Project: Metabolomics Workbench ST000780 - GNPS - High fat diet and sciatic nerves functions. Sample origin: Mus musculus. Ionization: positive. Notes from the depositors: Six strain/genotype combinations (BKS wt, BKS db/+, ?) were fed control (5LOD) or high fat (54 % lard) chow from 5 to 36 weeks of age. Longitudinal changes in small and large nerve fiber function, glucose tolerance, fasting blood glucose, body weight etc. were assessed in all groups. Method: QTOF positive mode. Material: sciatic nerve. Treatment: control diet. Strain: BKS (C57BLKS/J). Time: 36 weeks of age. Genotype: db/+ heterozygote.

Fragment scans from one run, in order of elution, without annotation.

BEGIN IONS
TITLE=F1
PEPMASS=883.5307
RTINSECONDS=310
131.0864 2
283.0200 6
367.2661 1
386.2823 1
622.4802 1
623.5027 50
697.5272 5
698.5154 16
698.5397 13
751.5739 1
751.6009 1
883.5266 100
END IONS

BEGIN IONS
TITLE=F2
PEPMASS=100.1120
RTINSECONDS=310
53.0423 4
55.0574 100
83.0874 72
100.1140 51
END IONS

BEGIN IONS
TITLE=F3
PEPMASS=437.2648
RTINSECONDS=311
59.0635 100
71.0867 19
85.1053 9
85.1151 7
116.9724 3
149.0252 30
195.0351 23
256.9639 64
274.9689 4
275.1620 8
276.1720 16
316.9907 33
317.0284 8
420.3064 24
420.3275 7
END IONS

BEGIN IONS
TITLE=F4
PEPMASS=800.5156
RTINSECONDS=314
59.0683 4
184.0713 41
281.2730 6
285.2467 32
313.2752 63
457.1978 7
523.4728 100
541.4843 12
685.6214 13
713.4274 22
720.5526 27
782.6269 19
791.9050 19
800.5150 42
END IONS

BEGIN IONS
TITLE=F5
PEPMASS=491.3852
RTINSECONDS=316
59.0625 51
100.1131 20
195.0287 7
195.0412 9
431.0031 7
491.3846 100
END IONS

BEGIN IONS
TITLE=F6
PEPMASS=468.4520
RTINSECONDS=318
59.0624 63
198.1961 6
283.1671 6
380.3930 5
381.3199 10
451.3703 13
468.4539 100
END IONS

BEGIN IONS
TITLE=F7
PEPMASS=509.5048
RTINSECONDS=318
55.0587 3
57.0814 2
62.0639 4
100.1137 41
195.0282 5
393.3693 2
410.3936 73
435.2885 9
492.2825 8
509.5052 100
END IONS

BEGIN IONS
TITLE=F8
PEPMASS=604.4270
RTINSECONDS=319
116.9686 10
195.0363 100
545.3738 2
604.4249 22
END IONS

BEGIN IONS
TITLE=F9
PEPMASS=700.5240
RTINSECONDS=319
184.0757 21
280.2640 100
282.2775 45
306.2783 21
306.2954 9
337.2774 7
420.2967 5
495.4361 5
574.4794 12
641.4285 42
END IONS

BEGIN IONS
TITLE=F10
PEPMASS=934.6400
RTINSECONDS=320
219.1747 1
415.1755 10
471.2386 12
527.3007 20
563.2255 6
581.2389 13
583.3633 5
619.2903 7
637.3009 17
639.4221 5
675.3529 11
693.3616 25
731.4153 17
749.4248 39
787.4754 4
805.4858 13
843.5364 3
861.5464 6
899.6003 2
917.6158 2
931.6415 1
934.6375 100
END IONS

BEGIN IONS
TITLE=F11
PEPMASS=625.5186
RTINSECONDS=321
81.0688 1
93.0710 1
97.1032 1
121.1018 1
133.1003 1
149.1302 1
184.0737 3
195.0390 1
203.1740 1
237.0834 1
337.2736 1
339.2891 12
425.3976 2
431.1044 1
495.3942 10
531.3897 1
590.4409 3
590.4714 2
607.4421 2
607.5265 1
608.4533 1
608.4723 1
623.5191 2
625.5140 100
END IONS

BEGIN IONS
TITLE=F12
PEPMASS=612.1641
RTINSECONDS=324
184.0748 10
185.0745 7
186.0748 9
195.0426 3
207.0303 12
223.0618 25
266.9930 13
281.0505 100
297.0812 66
299.0611 16
299.0719 4
355.0702 91
357.0799 4
373.0757 10
428.9868 3
457.0116 10
487.0566 16
594.4790 11
595.1456 41
612.1666 84
END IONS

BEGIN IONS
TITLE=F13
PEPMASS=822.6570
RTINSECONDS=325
170.1272 1
184.0735 17
327.3058 1
385.2845 1
561.5366 1
562.5539 1
601.5176 9
601.5516 1
623.4943 3
637.5159 32
649.5535 1
722.5970 1
724.5406 2
724.5941 1
742.6174 1
764.5533 1
804.5502 3
804.6371 3
804.6750 1
822.6505 100
END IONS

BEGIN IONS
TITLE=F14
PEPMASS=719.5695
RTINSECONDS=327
124.9998 2
184.0725 29
195.0364 1
282.2812 3
283.2786 2
308.2753 3
309.2917 1
312.2586 2
339.2866 1
435.3018 1
576.4883 1
604.5222 4
701.5524 1
717.2443 2
719.5642 100
END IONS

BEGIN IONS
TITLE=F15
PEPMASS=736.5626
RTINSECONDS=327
184.0730 26
282.2848 3
283.2803 3
540.4796 2
595.4666 17
678.5034 100
719.5372 3
END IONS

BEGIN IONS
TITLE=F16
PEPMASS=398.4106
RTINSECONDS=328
59.0626 100
149.0217 3
256.9695 2
338.9668 2
340.3555 10
363.3369 2
398.4084 27
END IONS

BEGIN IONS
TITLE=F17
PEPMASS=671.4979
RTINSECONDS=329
119.0856 18
120.0885 6
520.3696 3
654.4453 100
END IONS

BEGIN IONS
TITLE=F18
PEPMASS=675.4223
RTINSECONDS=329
184.0733 13
493.4825 1
657.5317 2
675.4219 100
END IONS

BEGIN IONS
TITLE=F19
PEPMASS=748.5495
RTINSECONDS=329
184.0732 15
383.3302 2
563.5025 51
622.4794 1
633.6030 2
731.5058 1
748.5387 100
END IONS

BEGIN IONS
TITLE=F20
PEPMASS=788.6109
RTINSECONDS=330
184.0730 13
599.4996 5
601.5219 12
602.5215 19
603.5253 100
728.4130 2
788.6057 62
END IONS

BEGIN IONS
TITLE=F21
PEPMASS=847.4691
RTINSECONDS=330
116.9673 4
195.0354 75
401.1929 4
587.5300 2
662.6130 9
662.6388 2
723.5348 3
750.5790 9
750.6093 4
830.5421 2
847.4699 100
END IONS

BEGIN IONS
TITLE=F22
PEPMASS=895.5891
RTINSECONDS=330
184.0729 20
283.0197 14
613.5199 3
635.5049 10
635.5339 7
701.5575 100
892.6689 2
END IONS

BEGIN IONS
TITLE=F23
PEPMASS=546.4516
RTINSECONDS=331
55.0582 2
83.0870 6
100.1125 100
116.9628 3
195.0353 10
429.3765 3
466.4191 3
546.4478 34
END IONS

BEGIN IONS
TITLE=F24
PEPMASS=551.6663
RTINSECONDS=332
59.0622 100
239.2300 8
431.3267 11
469.3139 47
469.3584 64
516.3013 37
549.7662 25
END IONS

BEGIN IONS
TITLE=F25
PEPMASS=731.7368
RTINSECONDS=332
59.0624 13
86.0980 6
124.9995 10
133.0798 8
184.0720 100
199.1286 5
264.2743 15
265.2699 18
266.2746 5
282.2854 12
294.2787 12
308.2862 16
308.3136 13
326.2685 6
339.2941 9
340.2926 10
366.3424 5
366.3734 79
393.2880 5
474.4584 7
493.4734 23
504.3147 13
550.5598 8
590.4866 16
654.5159 10
655.5328 86
655.5635 9
673.5370 21
694.5312 15
713.5947 4
713.6110 12
713.6525 4
714.5298 14
722.9291 7
722.9556 7
731.7397 34
END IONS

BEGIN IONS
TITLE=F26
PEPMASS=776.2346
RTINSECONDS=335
147.0657 1
149.0480 1
184.0726 6
207.0319 3
221.0845 2
223.0645 6
265.0175 1
266.9984 11
281.0506 17
297.0825 4
299.0649 1
326.9694 1
339.2885 1
341.0169 12
355.0690 37
359.0294 2
371.1004 40
389.1138 3
415.0386 4
429.0852 19
445.1181 20
503.1089 17
519.1414 7
589.5062 2
590.5130 4
590.5374 2
591.5245 15
593.4503 2
608.4802 1
717.4417 2
725.1666 1
741.1924 14
745.4264 1
773.7560 1
774.0996 1
776.2306 100
END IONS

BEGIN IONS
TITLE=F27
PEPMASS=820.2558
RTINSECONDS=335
59.0643 7
177.1103 1
184.0772 23
262.2641 15
437.3486 15
542.5505 7
733.4334 6
761.5988 9
762.6196 17
802.6021 15
820.2596 100
END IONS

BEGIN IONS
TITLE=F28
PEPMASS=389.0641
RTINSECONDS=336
116.9683 29
134.9788 4
195.0361 100
371.0546 18
389.0655 6
END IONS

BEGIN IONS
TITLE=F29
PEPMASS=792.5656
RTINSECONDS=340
184.0735 12
337.2738 7
339.2905 100
341.3079 11
385.2724 7
603.5110 3
606.5684 3
607.5540 10
607.5753 5
649.5156 26
705.5245 5
733.5461 2
734.5624 26
739.5143 4
739.5524 4
757.5023 4
757.5355 10
775.5430 26
792.5584 89
END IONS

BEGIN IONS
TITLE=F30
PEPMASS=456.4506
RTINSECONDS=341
59.0635 100
72.0823 9
129.1374 3
148.8902 4
149.0280 7
169.0833 4
211.1657 9
232.9872 11
232.9981 7
250.9937 2
292.0233 35
292.0393 8
344.9485 32
358.9495 8
358.9666 8
368.2984 30
398.3217 15
398.3456 3
421.2596 12
438.3943 5
439.3766 16
456.4544 99
END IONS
